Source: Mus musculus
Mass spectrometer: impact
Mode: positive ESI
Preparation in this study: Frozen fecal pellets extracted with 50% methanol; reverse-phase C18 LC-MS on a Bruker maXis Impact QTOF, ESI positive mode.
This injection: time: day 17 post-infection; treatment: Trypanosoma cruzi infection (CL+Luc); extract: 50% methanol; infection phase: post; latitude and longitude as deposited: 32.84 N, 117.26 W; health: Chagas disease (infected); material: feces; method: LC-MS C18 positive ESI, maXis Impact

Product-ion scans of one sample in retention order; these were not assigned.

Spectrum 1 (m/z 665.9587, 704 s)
117.0960 46
226.9542 53
389.2505 33
409.2675 44
438.2906 49
438.7986 31
447.2915 32
467.3104 41
496.3385 39
525.3510 35
554.3769 47
554.8763 33
563.3778 37
665.9581 100

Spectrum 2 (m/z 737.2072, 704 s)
117.0956 73
389.2535 72
402.2628 78
409.2703 84
431.2845 79
433.2806 62
438.2903 80
447.2935 73
460.3033 91
467.3121 100
489.3253 83
525.3521 67
547.3659 68
723.4867 62

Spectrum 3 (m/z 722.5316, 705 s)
117.0957 55
380.2489 57
389.2537 59
409.2697 76
438.2910 100
447.2951 87
467.3118 91
467.8150 46
496.3322 88
505.3355 74
525.3540 62
563.3788 59
621.4215 62
679.4620 76

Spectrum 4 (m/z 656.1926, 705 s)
226.9575 4
409.2711 5
439.2810 5
467.3077 4
489.3218 4
496.3329 4
497.3268 5
504.3378 4
511.3384 5
540.3595 4
569.3795 4
576.3946 4
584.3815 4
656.1920 100

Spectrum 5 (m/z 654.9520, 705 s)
175.1356 78
389.2552 69
409.2670 75
439.2838 87
453.2950 86
461.2933 71
482.3152 75
489.3232 85
504.3325 73
512.3289 80
525.3558 96
540.3606 77
569.3785 100
613.4075 74

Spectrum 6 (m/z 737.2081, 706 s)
117.0956 77
175.1370 64
409.2710 74
431.2811 91
433.2786 78
438.2919 86
447.2953 83
460.3034 100
467.3123 88
489.3242 78
496.3344 80
505.3375 73
518.3453 87
723.4892 74

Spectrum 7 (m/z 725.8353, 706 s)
380.2491 4
389.2529 5
409.2697 6
438.2910 8
447.2947 7
467.3120 8
496.3332 7
505.3361 5
525.3521 5
554.3746 4
563.3792 5
621.4196 5
679.4614 6
725.8352 100

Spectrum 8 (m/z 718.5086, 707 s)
117.0957 89
175.1371 61
380.2507 65
389.2537 80
409.2685 72
438.2917 94
447.2942 97
467.3120 77
496.3320 69
505.3368 100
525.3530 56
563.3799 74
621.4192 71
679.4617 77

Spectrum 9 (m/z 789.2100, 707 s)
446.2884 4
447.2953 4
467.3128 3
475.3068 3
489.3237 3
504.3279 4
505.3365 3
562.3716 4
563.3752 3
621.4191 3
725.8344 4
740.1780 4
740.5102 4
789.2084 100

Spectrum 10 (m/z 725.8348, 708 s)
380.2486 4
389.2537 4
409.2700 7
438.2901 8
447.2956 7
467.3116 8
467.8135 4
496.3334 7
505.3365 5
525.3540 5
563.3770 5
621.4202 5
679.4618 6
725.8352 100

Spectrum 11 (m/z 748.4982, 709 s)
725.5007 94
725.8350 100
726.1719 66
726.5023 38
726.8400 12
727.1680 5
744.8431 19
745.1794 18
745.5130 12
745.8497 6

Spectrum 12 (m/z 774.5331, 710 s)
409.2701 4
424.2740 5
438.2896 5
447.2951 6
453.2968 5
467.3145 5
482.3191 5
511.3362 4
679.4604 4
725.5034 11
725.8346 12
726.1666 7
726.5043 5
774.5347 100

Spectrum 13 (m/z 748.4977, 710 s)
725.5010 95
725.8354 100
726.1688 61
726.5052 32
726.8396 15
727.1729 5
744.8477 22
745.1827 26
745.5149 18
745.8560 9

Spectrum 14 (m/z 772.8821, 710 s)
117.0958 51
175.1367 44
186.1302 36
409.2700 34
447.2958 37
453.2966 38
467.3148 35
482.3173 35
540.3623 36
709.4745 37
725.5029 72
725.8344 100
726.1689 71
726.5057 36

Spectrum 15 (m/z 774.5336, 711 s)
117.0953 4
409.2717 4
424.2758 6
438.2899 4
447.2973 4
453.2968 4
467.3125 5
482.3168 5
511.3385 4
540.3630 4
725.5010 8
725.8389 9
726.1709 6
774.5348 100

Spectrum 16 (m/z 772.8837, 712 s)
117.0960 41
175.1363 38
424.2761 47
438.2914 42
447.2950 37
453.2952 42
482.3174 38
496.3346 44
511.3377 40
535.3507 38
725.5005 81
725.8348 100
726.1715 66
767.5178 39

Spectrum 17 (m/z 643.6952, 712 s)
117.0946 66
373.2390 45
438.2892 64
460.3022 43
489.3242 48
491.3199 44
496.3357 44
525.3549 47
547.3656 50
554.3785 51
640.4127 100
640.9156 97
641.4262 62
641.6742 46

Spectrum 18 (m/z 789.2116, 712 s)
409.2679 3
417.2708 4
438.2918 4
446.2905 4
467.3118 4
475.3112 4
496.3348 3
504.3302 4
525.3544 4
533.3509 4
591.3952 4
725.8366 3
737.4996 4
789.2090 100

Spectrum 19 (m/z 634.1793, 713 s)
87.0501 3
158.9698 11
226.9543 18
313.2020 3
373.2416 3
402.2622 3
409.2732 6
433.2787 3
453.2989 3
496.3345 3
518.3486 3
631.4091 9
632.4079 3
634.1797 100

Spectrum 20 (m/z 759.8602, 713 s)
117.0971 6
402.2625 4
431.2836 5
433.2791 4
460.3009 5
467.3110 5
489.3249 5
496.3326 5
525.3550 5
723.4911 5
737.5084 5
740.1784 5
740.5097 7
759.8592 100

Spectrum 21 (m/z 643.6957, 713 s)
117.0968 35
409.2726 42
438.2918 46
467.3097 49
483.3073 37
489.3289 49
496.3297 46
505.3432 34
525.3557 38
541.3499 37
554.3741 38
640.4117 100
640.9160 64
641.4227 50

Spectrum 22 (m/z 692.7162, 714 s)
117.0956 12
133.0913 6
157.1255 6
175.1372 6
233.1795 6
409.2738 7
410.2597 8
424.2747 7
438.2925 9
467.3077 9
555.8634 6
591.3907 7
689.4639 10
692.7177 100

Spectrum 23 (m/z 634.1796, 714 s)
158.9702 9
226.9551 15
377.2137 3
380.2466 3
431.2864 4
453.2948 4
496.3324 5
525.3523 5
554.3678 3
555.3698 3
577.3803 3
621.4293 3
631.4021 6
634.1794 100

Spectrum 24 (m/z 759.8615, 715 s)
117.0965 4
409.2707 6
431.2850 6
438.2924 5
447.2943 6
460.3026 7
467.3101 5
489.3260 5
496.3347 4
518.3436 4
563.3803 5
621.4151 4
737.5045 5
759.8599 100

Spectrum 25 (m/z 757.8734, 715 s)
99.0859 61
117.0954 100
402.2635 65
409.2708 76
431.2873 63
433.2784 58
438.2887 77
447.2950 76
460.3075 73
467.3173 63
489.3279 76
518.3501 68
679.4633 66
737.5038 63

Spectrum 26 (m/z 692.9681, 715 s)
117.0957 9
175.1366 7
409.2701 8
438.2874 9
468.3073 10
504.3290 8
525.3526 8
525.8539 8
583.3998 8
598.3964 8
612.4170 7
679.4564 8
689.4513 8
692.9683 100

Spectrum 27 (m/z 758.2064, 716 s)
117.0964 81
175.1375 73
431.2843 82
433.2815 71
438.2924 85
447.2972 83
460.3045 86
467.3107 77
489.3249 100
496.3338 94
505.3379 68
518.3473 64
525.3558 64
737.5076 69

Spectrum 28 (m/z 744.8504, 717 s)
117.0953 8
409.2708 9
438.2914 12
447.2962 10
467.3118 13
496.3357 10
525.3521 9
679.4625 8
725.5002 25
725.8382 29
726.1710 15
726.4995 8
737.5073 8
744.8488 100

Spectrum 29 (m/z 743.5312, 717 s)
438.2929 40
447.2951 36
467.3155 31
496.3294 34
505.3378 33
679.4649 32
725.5020 92
725.8368 68
726.1701 42
737.5051 34
740.1788 68
740.5114 100
740.8463 73
741.1791 30

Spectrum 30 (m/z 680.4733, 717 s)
410.2594 32
453.3003 29
505.3306 26
526.3464 29
577.3720 25
591.3983 27
676.9638 28
677.2159 30
677.4113 100
677.4531 56
677.9547 54
678.2053 59
678.4525 82
678.7134 31

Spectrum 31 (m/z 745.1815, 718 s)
389.2535 6
409.2711 7
438.2915 10
447.2934 6
467.3121 9
467.8125 5
496.3319 9
525.3566 6
679.4626 6
725.5024 13
725.8363 16
726.1714 8
737.5034 8
745.1835 100

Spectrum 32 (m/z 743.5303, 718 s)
409.2695 59
438.2911 69
447.2941 67
467.3140 93
496.3333 65
505.3354 54
525.3574 54
621.4171 55
679.4620 69
725.5007 74
725.8349 54
737.5048 57
740.1770 76
740.5126 100

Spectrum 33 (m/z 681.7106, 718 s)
117.0965 5
133.0913 5
388.2456 4
389.2537 4
391.2396 5
453.2968 5
482.3230 6
504.3337 5
541.3542 4
548.3632 4
562.3754 4
678.4395 4
679.4492 4
681.7115 100

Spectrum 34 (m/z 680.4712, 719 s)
117.0953 34
133.0894 25
175.1376 24
424.2720 24
468.3036 29
475.3110 30
482.3176 31
677.2174 23
677.4128 100
677.9604 28
678.2058 35
678.4169 35
678.4597 44
680.4701 47

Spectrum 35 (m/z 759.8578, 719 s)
117.0954 4
409.2694 4
431.2840 6
438.2929 4
460.3040 5
467.3126 5
489.3265 6
496.3327 4
505.3356 4
518.3470 4
547.3655 4
665.4484 4
737.5087 5
759.8600 100

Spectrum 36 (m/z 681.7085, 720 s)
133.0923 5
175.1380 5
409.2694 4
409.7733 5
431.2835 6
446.2916 5
482.3169 6
504.3314 6
548.3602 5
584.3894 6
678.2148 4
678.4550 5
679.4588 6
681.7092 100

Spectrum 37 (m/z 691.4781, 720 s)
117.0954 86
175.1379 58
226.9549 54
389.2572 48
409.2664 60
438.2920 77
447.2919 53
467.3151 58
496.3352 100
497.3213 48
525.3526 78
554.3743 57
583.8969 49
670.9562 92

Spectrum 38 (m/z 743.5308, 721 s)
117.0956 71
380.2498 68
409.2729 78
438.2937 100
447.2956 78
467.3147 96
496.3341 79
505.3368 86
525.3555 67
563.3791 72
621.4218 70
679.4639 79
737.5076 79
740.5042 73

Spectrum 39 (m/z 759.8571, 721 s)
117.0962 4
402.2625 4
409.2714 4
431.2834 5
433.2804 3
438.2915 5
460.3043 5
467.3129 5
489.3254 4
496.3328 6
518.3473 4
547.3641 3
737.5075 4
759.8598 100

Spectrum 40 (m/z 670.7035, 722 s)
175.1374 4
417.2677 6
439.2914 4
475.3132 5
497.3288 5
511.3423 4
526.3477 5
533.3527 5
540.3626 6
548.3596 4
569.3795 5
667.2111 6
667.4421 8
670.7061 100

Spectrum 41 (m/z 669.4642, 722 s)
226.9553 29
439.2819 15
446.2931 14
504.3315 16
511.3441 13
533.3515 17
637.4171 14
665.9651 51
666.2118 84
666.4610 100
666.7093 57
666.9643 29
667.2047 40
667.4514 26

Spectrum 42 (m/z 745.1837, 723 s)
380.2509 6
389.2545 5
409.2711 9
438.2924 10
447.2953 7
467.3133 9
467.8141 6
496.3347 9
505.3383 6
525.3538 7
621.4218 6
679.4658 6
737.5082 8
745.1848 100

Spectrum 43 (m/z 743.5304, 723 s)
117.0959 66
380.2498 62
389.2549 59
409.2709 65
438.2915 100
447.2965 91
467.3122 92
496.3346 93
505.3387 83
525.3536 75
563.3779 63
621.4210 66
679.4618 80
737.5064 85

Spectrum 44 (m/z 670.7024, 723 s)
117.0957 4
373.2414 4
388.2493 4
409.2719 4
410.2547 4
446.2882 4
475.3066 4
496.3333 4
497.3278 4
511.3410 4
577.3777 4
667.2067 4
667.4405 6
670.7050 100

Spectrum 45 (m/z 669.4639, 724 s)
99.0856 18
117.0965 16
158.9701 15
226.9556 32
366.2340 16
424.2740 17
540.3611 16
665.9615 58
666.2119 53
666.4612 100
666.7077 55
666.9623 36
667.1949 26
667.4477 26

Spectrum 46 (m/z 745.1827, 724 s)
389.2542 6
409.2715 8
438.2920 9
447.2955 8
467.3123 9
496.3334 9
505.3375 6
525.3529 7
554.3756 5
563.3801 6
621.4197 6
679.4628 7
737.5051 8
745.1844 100

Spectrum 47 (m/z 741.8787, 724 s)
380.2498 56
389.2536 63
409.2711 81
438.2911 100
447.2964 73
467.3116 88
496.3339 87
505.3370 57
525.3543 67
554.3745 50
563.3772 50
621.4211 64
679.4641 64
737.5046 70

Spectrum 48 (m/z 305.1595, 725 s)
91.0597 10
113.0656 5
212.2400 15
303.1462 8
305.1599 100

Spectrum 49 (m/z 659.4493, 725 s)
117.0954 7
395.2558 7
417.2686 6
424.2756 7
446.2950 7
453.2947 7
504.3248 6
511.3432 9
525.3460 6
554.3789 7
569.3803 7
656.1894 9
656.4438 14
659.4466 100

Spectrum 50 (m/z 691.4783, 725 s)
117.0957 84
226.9554 70
409.2683 75
438.2935 90
447.2967 72
467.3077 85
496.3320 98
525.3570 100
554.8776 66
583.3967 70
670.9600 78
671.4626 77
679.4667 67
691.4761 100

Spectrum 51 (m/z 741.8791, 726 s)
380.2494 56
389.2530 60
409.2691 92
438.2894 98
447.2936 72
467.3098 100
496.3321 91
505.3348 69
525.3515 67
554.3740 53
563.3777 53
621.4188 60
679.4594 67
737.5022 75

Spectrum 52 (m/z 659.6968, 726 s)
117.0955 5
395.2512 4
424.2779 6
438.2892 6
453.7984 4
467.3080 5
477.3038 5
482.3133 5
504.3303 5
511.3448 4
621.4083 5
656.1948 4
656.4324 5
659.6973 100

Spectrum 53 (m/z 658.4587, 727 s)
117.0962 44
424.2768 48
438.2905 51
447.2942 45
453.2920 55
482.3209 57
497.3190 45
504.3297 59
505.3346 47
525.3537 55
540.3542 62
554.3719 45
656.1891 100
656.4425 82

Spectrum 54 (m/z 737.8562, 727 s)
117.0955 93
175.1364 90
233.1771 55
389.2526 88
409.2682 78
438.2927 84
447.2945 100
467.3100 99
496.3306 85
505.3347 100
525.3530 74
563.3749 77
621.4178 77
679.4605 88

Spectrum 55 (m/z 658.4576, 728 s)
99.0851 66
117.0957 82
395.2532 100
446.2863 61
453.2958 61
497.3246 65
525.3525 75
569.3776 80
583.3897 57
584.3867 60
651.4244 65
655.9376 56
656.1887 79
656.4379 57

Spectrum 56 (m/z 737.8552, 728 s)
117.0949 100
175.1360 72
233.1777 52
380.2469 52
389.2519 71
409.2679 78
438.2885 91
447.2931 95
467.3089 85
496.3308 76
505.3364 100
563.3744 78
621.4175 73
679.4585 76

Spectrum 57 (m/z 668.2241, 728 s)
117.0950 31
175.1349 18
226.9538 33
431.2798 24
438.2840 21
460.3061 17
496.3316 27
525.3484 32
563.3633 17
621.4155 20
665.9575 61
666.2087 100
666.4570 75
666.7042 50

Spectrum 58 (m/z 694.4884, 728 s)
117.0945 11
226.9546 14
438.2923 16
447.2930 11
467.3098 12
496.3358 11
525.8490 10
554.3749 11
681.4560 12
681.7065 10
691.7278 10
692.4601 89
692.7134 100
692.9622 96

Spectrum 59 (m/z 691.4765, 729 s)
117.0947 51
175.1365 68
226.9536 54
431.2886 51
438.2859 61
467.3068 100
496.3295 88
505.3308 50
525.3505 86
554.3688 58
583.3957 94
670.9526 80
671.1943 73
691.4708 84

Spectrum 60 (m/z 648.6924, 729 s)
117.0957 6
388.2490 8
395.2522 8
438.2892 7
446.2835 6
460.3000 6
489.3230 7
496.3314 7
547.3619 6
607.4023 6
645.1866 10
645.9312 7
646.4269 11
648.6884 100

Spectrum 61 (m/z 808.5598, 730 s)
99.0852 3
117.0953 5
175.1380 5
417.2678 4
438.2915 4
446.2861 4
447.2950 4
475.3090 6
496.3307 4
504.3310 4
533.3476 4
562.3679 5
621.4168 4
808.5549 100

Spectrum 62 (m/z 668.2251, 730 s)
117.0944 31
226.9544 21
409.2688 21
438.2884 24
447.2886 23
496.3315 29
525.3535 23
554.3719 20
563.3651 20
648.6854 21
665.9590 63
666.2094 100
666.4583 66
666.6995 28

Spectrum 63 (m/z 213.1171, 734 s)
146.0881 5
172.0918 4
173.0985 13
198.0915 4
211.0956 3
213.1169 100

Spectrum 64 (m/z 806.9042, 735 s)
99.0838 39
115.0806 51
117.0958 89
157.1242 48
175.1383 100
226.9547 60
244.1673 46
446.2846 59
447.2913 40
467.3073 47
521.3319 46
621.4181 45
737.4985 53
795.5375 43
